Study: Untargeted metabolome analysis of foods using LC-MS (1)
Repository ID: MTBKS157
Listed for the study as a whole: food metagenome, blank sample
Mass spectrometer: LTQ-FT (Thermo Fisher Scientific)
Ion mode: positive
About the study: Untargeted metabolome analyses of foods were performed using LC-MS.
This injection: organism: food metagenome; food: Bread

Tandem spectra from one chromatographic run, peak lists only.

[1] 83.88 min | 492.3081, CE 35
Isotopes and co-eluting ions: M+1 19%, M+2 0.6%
184.0636:16 337.3168:3 338.3555:7 339.3803:5 475.3002:13 476.3738:100

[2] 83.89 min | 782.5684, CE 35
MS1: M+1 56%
261.9783:84 263.2188:100 357.3637:46 470.2455:23 521.5734:22 641.6935:90 724.7120:21 742.6080:24 751.1954:43 752.4442:21

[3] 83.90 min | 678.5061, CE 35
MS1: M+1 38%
394.1547:14 422.3810:20 449.8050:37 496.5070:37 529.5509:10 533.6330:15 556.8622:14 642.4008:9 659.3078:26 660.4558:100

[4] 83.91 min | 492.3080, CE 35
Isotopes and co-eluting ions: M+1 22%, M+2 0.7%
184.0771:20 338.3129:6 339.3563:4 475.1707:9 476.4640:100

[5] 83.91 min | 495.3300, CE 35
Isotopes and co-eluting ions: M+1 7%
184.0229:25 476.4022:100 477.3973:66

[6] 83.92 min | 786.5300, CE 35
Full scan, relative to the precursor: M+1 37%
601.4769:100

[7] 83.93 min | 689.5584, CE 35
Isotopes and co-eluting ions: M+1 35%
376.3588:4 507.1262:3 548.8128:6 612.1098:6 671.4863:100

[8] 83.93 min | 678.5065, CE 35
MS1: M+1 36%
365.3764:16 422.4248:22 440.3787:35 478.6680:17 496.2936:26 537.3323:31 564.4660:18 579.1277:14 626.2907:12 660.5920:100

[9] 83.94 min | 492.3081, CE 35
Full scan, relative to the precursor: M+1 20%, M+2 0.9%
184.1066:18 338.4055:8 475.2895:15 476.3626:100

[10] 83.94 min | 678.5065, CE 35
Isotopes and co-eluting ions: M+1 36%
391.1815:17 422.1880:16 450.4440:39 478.5312:56 494.5306:26 507.1766:36 616.6907:9 634.2006:9 643.7274:19 661.4754:100

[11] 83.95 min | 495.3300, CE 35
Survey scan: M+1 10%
183.9947:17 185.2198:4 476.5280:23 477.5425:100

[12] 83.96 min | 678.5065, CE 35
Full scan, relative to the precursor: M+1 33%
422.3606:26 444.0549:14 450.4686:51 468.3124:27 495.2352:18 496.4528:100 507.2531:15 519.2950:19 524.6655:16 633.7288:17

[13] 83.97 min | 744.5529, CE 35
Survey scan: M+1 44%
603.8525:18 604.6732:100 728.3825:4

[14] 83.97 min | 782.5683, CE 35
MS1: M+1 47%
262.0491:85 452.3506:30 502.2847:42 504.7415:33 597.7381:100 601.5779:27 662.0254:46 682.6439:33 723.0073:45 763.8766:80

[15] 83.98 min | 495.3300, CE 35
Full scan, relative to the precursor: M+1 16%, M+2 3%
184.1116:24 185.0261:4 476.3783:45 477.4621:100

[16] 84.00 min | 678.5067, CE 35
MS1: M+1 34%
349.2883:51 367.2203:100 368.3728:73 419.2836:43 451.1907:55 478.4788:57 517.4575:65 582.7352:62 660.9865:45 661.9502:51

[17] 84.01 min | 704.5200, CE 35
351.2293:13 364.4408:15 563.5438:5 627.1681:3 628.5729:6 685.4514:100 686.5827:46

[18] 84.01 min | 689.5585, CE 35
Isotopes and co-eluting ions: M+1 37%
479.4886:7 529.6070:8 538.0878:5 547.1532:22 550.4921:9 577.1019:5 632.4057:5 645.4822:8 672.6982:62 673.5356:100

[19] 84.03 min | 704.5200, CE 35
364.3406:4 446.1384:3 541.7228:4 601.5756:3 626.5663:4 685.5190:100 686.5792:23

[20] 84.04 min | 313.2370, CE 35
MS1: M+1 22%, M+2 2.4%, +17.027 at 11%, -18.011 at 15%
277.2159:10 295.1740:100

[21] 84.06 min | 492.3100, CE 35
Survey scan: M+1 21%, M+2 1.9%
337.2984:75 474.2530:100

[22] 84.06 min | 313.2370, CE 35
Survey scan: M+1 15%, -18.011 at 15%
277.1968:9 295.1721:100

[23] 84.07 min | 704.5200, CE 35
626.5249:6 685.5082:100 686.6384:13

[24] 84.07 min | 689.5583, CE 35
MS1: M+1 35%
433.3959:6 442.7257:8 529.5384:13 539.5673:16 549.6489:9 550.5486:6 613.2221:14 663.1346:8 672.4750:32 673.5881:100

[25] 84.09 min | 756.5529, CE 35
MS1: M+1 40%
322.1580:24 468.4122:31 470.4958:100 500.5451:57 518.3510:26 565.1458:25 575.9973:29 591.6307:34 614.7521:31 725.4517:26

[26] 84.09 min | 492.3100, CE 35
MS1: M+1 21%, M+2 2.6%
337.3007:91 474.2128:100

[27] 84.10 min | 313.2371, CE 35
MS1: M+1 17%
277.2642:10 295.2394:100

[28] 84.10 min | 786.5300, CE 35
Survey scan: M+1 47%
601.5430:100

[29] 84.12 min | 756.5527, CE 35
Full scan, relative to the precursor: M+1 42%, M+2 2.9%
262.0369:11 262.9675:8 414.1568:13 463.2725:23 496.4801:15 502.4330:12 513.2977:9 614.3983:100 615.5130:41 738.4199:28

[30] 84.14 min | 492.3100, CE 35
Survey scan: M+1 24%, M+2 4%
337.3703:80 474.2401:100

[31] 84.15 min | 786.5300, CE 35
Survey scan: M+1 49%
341.3860:4 601.0187:12 601.6468:100 768.6058:3

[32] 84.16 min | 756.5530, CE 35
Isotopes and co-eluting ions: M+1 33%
261.9669:44 474.3685:23 478.3336:50 496.3251:35 502.4464:78 558.3304:90 614.6141:29 642.5976:100 697.3571:16 738.4810:27

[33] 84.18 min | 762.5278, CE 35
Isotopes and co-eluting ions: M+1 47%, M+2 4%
472.9971:3 523.4481:5 577.5536:100 636.5539:4 741.4416:4

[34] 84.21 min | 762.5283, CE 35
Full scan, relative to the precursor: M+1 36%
494.2634:3 577.5610:100

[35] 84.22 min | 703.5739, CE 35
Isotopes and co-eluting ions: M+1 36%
364.3738:7 626.3369:9 685.5449:100

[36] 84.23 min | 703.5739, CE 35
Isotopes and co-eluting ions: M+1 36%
364.3041:3 685.5703:100 686.7891:11 687.5061:3

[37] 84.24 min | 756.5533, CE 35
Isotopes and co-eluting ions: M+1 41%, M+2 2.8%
262.2345:100 292.3601:20 468.0971:32 478.7535:9 601.7820:9 671.3058:13 740.5051:49 753.1840:15

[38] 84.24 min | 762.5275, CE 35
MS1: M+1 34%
422.4788:8 556.2339:4 577.6070:100 589.2581:4 622.0539:3 637.1393:5 691.7336:8 716.2903:5 742.9924:5 744.3588:4

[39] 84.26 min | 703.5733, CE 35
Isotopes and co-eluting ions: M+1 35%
563.5941:3 603.5080:3 626.2808:5 684.9061:5 685.5291:100 686.5577:11

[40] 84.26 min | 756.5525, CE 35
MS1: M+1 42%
262.1263:63 263.1168:37 478.9520:100 495.3722:46 500.3745:31 576.4894:70 601.4203:48 629.6996:26 698.6637:44 739.6756:46

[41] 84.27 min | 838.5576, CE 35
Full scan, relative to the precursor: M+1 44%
653.6010:100 740.7723:3 749.5021:3

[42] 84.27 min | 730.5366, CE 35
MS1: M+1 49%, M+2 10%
390.4189:23 392.4468:76 393.3979:100 470.3981:23 475.2180:8 589.4924:11 604.5831:25 670.5952:7 711.4841:11 712.5596:14

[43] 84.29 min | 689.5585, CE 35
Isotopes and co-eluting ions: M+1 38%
671.4561:100

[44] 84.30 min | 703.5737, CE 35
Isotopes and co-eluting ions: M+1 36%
365.4188:3 626.4193:5 685.5845:100 686.6354:39

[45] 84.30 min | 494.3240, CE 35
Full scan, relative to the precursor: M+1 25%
184.0916:19 476.4217:100

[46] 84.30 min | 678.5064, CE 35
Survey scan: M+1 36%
364.3432:61 365.3872:73 380.1001:25 422.1727:30 440.2590:35 523.3535:17 590.6188:18 603.5198:20 659.6591:100 660.5522:57

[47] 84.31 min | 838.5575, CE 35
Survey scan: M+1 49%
341.2225:11 385.2463:4 604.5292:5 652.9703:16 653.6234:100 717.5449:4 741.1057:9 786.4682:4

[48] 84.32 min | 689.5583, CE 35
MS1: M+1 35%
376.3792:5 670.3226:3 671.5845:100

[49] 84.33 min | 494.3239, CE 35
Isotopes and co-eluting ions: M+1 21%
183.9753:19 476.3828:100

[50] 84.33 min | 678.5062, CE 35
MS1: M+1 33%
332.3015:38 450.4815:17 478.2720:25 493.3033:37 495.7732:34 496.6890:36 580.0185:36 594.3688:25 659.0430:43 660.3956:100

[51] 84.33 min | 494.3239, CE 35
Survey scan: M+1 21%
184.0117:30 185.0758:4 476.3901:94 477.4334:100

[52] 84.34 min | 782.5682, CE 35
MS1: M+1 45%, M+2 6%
232.0905:44 355.9066:43 464.7689:64 597.1662:61 641.8272:82 723.6382:38 736.6579:55 739.3860:43 750.8929:67 764.4800:100

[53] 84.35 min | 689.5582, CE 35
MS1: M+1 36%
537.8194:3 612.6656:8 671.4756:100

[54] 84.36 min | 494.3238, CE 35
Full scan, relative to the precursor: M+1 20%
184.0267:17 476.4030:100

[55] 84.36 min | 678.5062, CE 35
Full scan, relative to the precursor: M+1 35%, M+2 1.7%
364.1341:85 422.3020:33 450.2794:27 468.3401:81 496.4551:92 508.1414:62 537.7206:52 604.6030:19 642.3011:28 660.8616:100

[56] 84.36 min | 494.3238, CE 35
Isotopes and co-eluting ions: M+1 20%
184.0249:25 185.0291:4 476.3759:100 477.3747:62

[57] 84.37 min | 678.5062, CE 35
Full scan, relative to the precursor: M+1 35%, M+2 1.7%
370.7466:31 422.4142:25 430.7006:57 433.1226:32 496.0909:71 497.7146:30 506.5227:44 651.2444:31 661.1856:100 661.9247:48

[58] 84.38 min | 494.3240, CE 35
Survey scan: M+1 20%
184.0088:28 185.0391:3 476.4095:75 477.4248:100

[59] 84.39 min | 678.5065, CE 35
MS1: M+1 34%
364.2877:24 422.4694:57 450.4424:35 472.4454:41 478.3988:73 495.4370:57 496.3397:100 549.5352:72 569.8035:27 662.4761:30

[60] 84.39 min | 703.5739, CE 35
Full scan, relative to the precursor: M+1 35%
427.8264:6 440.3368:5 563.2395:14 564.3088:24 568.9106:6 628.1168:8 663.1089:4 686.5764:100 687.6508:61 696.2723:6

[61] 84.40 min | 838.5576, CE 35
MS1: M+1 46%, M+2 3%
617.9628:4 653.4639:100 778.3806:5

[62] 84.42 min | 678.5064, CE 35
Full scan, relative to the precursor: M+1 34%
401.7714:32 422.3967:48 473.0803:60 478.8298:40 496.4084:63 581.3041:30 607.6098:32 619.5956:37 660.9547:100 661.5651:25

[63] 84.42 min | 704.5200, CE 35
685.5255:100 686.6230:15

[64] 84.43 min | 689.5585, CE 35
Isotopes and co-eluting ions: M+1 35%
336.9622:22 563.9987:32 641.9263:34 663.1420:14 672.6467:65 673.4332:100

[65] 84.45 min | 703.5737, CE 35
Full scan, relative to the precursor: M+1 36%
233.1972:8 252.0329:15 396.9484:5 437.2571:12 528.6566:4 564.5356:14 628.1742:5 673.3492:7 686.5821:100 687.5676:61

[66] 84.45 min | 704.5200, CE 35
549.4146:13 563.4482:4 668.5323:4 685.5543:100 686.5660:23

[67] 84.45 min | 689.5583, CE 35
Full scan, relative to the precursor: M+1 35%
384.2219:7 476.2403:20 498.1279:8 614.2825:37 643.7445:16 659.6961:28 664.4456:10 671.4566:7 672.6161:100 673.4312:64

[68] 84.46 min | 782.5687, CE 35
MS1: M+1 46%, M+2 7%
495.2426:55 500.5527:12 597.3965:100 643.0419:61 700.8786:34

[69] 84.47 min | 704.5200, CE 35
351.6840:3 364.2618:5 542.8710:4 563.5235:7 600.2118:6 626.2050:10 685.5079:100 686.5311:61

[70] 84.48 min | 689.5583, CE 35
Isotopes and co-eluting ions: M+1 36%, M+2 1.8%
233.0650:11 331.2239:6 465.5030:9 523.6443:7 550.8235:17 612.9312:16 672.2176:60 673.3909:100 674.0412:8 675.0366:6

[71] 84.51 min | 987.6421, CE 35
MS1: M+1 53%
476.4881:30 494.4517:100 508.3546:13 597.2792:16 928.7078:5

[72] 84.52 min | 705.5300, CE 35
441.3033:19 466.4877:8 494.5758:12 528.3657:8 563.6592:20 564.2716:7 662.0936:14 670.4608:11 686.4583:100 687.6762:58

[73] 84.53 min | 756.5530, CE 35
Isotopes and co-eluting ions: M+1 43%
262.2881:55 290.3120:71 366.3147:61 495.7222:55 496.4207:61 499.5457:41 500.5089:58 668.4123:41 689.2440:46 697.5472:100

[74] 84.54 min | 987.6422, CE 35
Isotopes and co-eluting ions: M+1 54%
476.4973:31 494.4414:100 508.5770:5 597.3508:8

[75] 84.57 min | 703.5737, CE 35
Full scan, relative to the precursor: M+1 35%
339.3815:11 519.1180:3 541.5223:6 575.0744:4 576.3039:9 626.4493:12 632.0492:7 685.5645:100

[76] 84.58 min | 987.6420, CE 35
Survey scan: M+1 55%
417.0460:4 476.4840:38 494.3325:100 508.5131:12 597.4130:19 825.4420:4 928.2454:8 969.5688:3

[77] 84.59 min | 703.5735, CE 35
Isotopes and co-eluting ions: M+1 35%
391.8118:7 565.5450:3 685.5126:100

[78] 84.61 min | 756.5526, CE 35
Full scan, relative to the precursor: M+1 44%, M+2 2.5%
394.7676:27 479.2415:96 501.8541:23 502.6603:28 519.0028:40 609.2387:25 627.5158:100 698.8597:33 711.8474:25 739.7843:45

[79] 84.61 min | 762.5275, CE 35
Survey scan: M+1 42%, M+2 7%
577.4949:100 621.6146:5 744.5926:3

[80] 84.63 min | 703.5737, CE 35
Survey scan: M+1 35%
364.3163:20 577.5848:4 594.2436:3 626.6721:5 664.1581:5 684.7885:17 685.6060:100

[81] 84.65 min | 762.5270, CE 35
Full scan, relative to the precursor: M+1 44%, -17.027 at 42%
577.5081:100 578.2233:4

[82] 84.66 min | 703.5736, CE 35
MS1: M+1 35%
563.7111:4 626.4756:6 685.4567:100 686.5798:34

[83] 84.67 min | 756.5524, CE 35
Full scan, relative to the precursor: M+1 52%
235.1806:42 261.8505:60 461.3732:35 496.5027:51 497.4142:100 500.5809:95 501.5842:48 503.5575:45 615.5254:43 642.6367:54

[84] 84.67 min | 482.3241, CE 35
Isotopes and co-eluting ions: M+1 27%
184.0642:88 464.4111:100

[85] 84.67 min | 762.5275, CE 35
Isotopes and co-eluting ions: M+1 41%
505.6110:3 577.5938:100 716.5272:3

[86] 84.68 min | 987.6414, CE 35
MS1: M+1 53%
405.3407:9 476.3523:19 477.4303:27 494.4164:100 495.2793:45 508.3624:17 509.3171:11 597.2564:14 598.2144:17 969.5247:18

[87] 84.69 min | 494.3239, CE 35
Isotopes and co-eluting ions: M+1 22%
184.0196:17 476.3961:100

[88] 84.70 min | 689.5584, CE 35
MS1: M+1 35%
309.3211:4 612.4512:13 659.7135:3 671.5461:100

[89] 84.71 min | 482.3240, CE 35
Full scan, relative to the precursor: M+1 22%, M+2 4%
184.0097:86 464.3751:100

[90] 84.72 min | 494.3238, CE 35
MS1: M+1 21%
183.9661:17 476.3840:100

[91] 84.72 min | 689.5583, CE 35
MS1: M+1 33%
544.9089:3 566.8891:5 670.9135:5 671.5860:100

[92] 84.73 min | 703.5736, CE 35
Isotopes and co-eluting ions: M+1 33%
312.0820:5 574.1400:3 586.3062:3 626.5283:11 684.5218:3 685.5351:100 686.6373:31

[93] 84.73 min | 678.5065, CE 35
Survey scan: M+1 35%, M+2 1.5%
440.1367:92 478.6559:51 496.3981:63 515.3928:59 536.9210:40 550.3996:27 563.6777:27 618.7029:49 659.5283:100 669.4078:39

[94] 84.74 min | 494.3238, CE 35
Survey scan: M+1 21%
184.0037:23 476.3877:100 477.4037:55

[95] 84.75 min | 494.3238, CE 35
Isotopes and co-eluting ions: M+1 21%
183.9687:18 476.4292:100

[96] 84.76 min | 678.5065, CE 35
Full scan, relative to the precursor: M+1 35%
240.1574:10 316.2481:9 364.3864:23 365.2386:48 468.5545:100 477.4807:8 494.8180:19 496.3612:34 642.4157:10 661.4390:48

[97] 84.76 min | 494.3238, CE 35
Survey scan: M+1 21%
184.0742:23 185.1143:4 476.3941:63 477.4103:100

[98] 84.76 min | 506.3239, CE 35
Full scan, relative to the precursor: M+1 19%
169.9385:100 337.3682:85 365.4405:4 447.4327:3 465.5532:3 488.2988:57

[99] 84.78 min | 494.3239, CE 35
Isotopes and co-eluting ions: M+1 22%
184.0790:26 185.0196:3 476.4149:67 477.4280:100

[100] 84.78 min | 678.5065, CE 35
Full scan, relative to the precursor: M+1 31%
285.0580:50 422.4820:24 450.8568:90 476.9901:27 478.4643:41 546.7448:100 548.4691:47 649.5922:31 653.2391:19 660.7578:97

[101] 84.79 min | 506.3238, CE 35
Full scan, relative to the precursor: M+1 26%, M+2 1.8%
170.0142:100 337.3109:89 446.3192:4 488.3150:60 497.1748:7

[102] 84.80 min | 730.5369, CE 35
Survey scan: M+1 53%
337.3715:23 390.6514:39 392.3583:100 394.4255:48 534.2601:12 589.3022:13 670.7394:79 676.7314:18 712.6315:15 722.0860:29

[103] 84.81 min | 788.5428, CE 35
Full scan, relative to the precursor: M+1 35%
602.7701:15 603.6465:100

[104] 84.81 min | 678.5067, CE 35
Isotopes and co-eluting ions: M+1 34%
422.4605:81 423.4084:64 468.3179:33 479.3312:68 491.5424:35 496.4877:54 536.3636:100 617.7256:33 633.4331:48 660.7288:80

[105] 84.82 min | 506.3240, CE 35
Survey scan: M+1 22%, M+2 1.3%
170.0303:100 337.2711:73 488.3023:42

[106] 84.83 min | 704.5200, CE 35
364.3812:4 365.3414:3 478.6848:3 626.3932:15 685.5507:100 686.6412:21

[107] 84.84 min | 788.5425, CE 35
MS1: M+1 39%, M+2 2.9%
603.0163:45 603.6249:100

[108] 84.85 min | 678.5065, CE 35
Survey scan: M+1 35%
394.9561:51 422.4960:84 437.3563:29 440.3453:38 450.3596:56 451.2603:32 478.6804:41 497.3895:29 660.5761:64 661.6045:100

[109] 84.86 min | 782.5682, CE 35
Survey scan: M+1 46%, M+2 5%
381.0562:35 518.3862:37 521.7416:39 562.9352:96 641.5790:100 696.2984:56 698.1407:38 708.5228:34 763.3895:36 764.3842:66

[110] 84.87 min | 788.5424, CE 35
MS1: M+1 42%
603.4210:100

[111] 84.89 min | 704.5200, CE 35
339.3745:4 626.4321:11 684.8232:7 685.4779:100 686.5599:28

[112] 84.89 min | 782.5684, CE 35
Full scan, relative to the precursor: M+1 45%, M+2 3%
262.1911:35 263.0771:17 455.0378:17 520.2524:35 590.2427:20 641.9882:33 702.4841:19 706.1692:65 764.5107:100 773.0267:60

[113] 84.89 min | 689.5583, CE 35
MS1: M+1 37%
263.2529:37 495.5851:29 542.5204:12 550.5591:31 554.2100:29 602.4523:34 655.3074:44 671.8860:36 672.6627:100 673.4533:60

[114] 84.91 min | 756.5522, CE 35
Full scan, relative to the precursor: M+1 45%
274.1363:13 380.2681:12 476.5569:12 520.4396:16 594.6894:13 613.4443:19 614.4249:100 615.7294:29 616.6057:22 715.7593:24

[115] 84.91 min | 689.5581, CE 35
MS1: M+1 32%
413.2220:6 447.5171:15 500.5944:20 527.2730:10 529.4634:15 550.5184:9 606.5489:6 614.2945:6 672.4409:100 673.4485:73

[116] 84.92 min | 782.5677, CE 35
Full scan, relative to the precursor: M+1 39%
262.1258:100 317.9508:41 353.0412:81 461.3964:45 504.6924:34 597.9058:49 641.6064:44 678.3065:38 687.7938:24 764.6696:89

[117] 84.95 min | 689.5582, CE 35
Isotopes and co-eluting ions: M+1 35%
529.3716:11 550.7259:3 576.6312:9 593.0121:10 603.6133:3 614.4118:11 655.2285:6 668.2540:14 672.5726:86 673.6461:100

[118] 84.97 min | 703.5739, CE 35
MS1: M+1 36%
364.4390:6 532.6786:3 577.5552:7 626.6163:6 685.5352:100
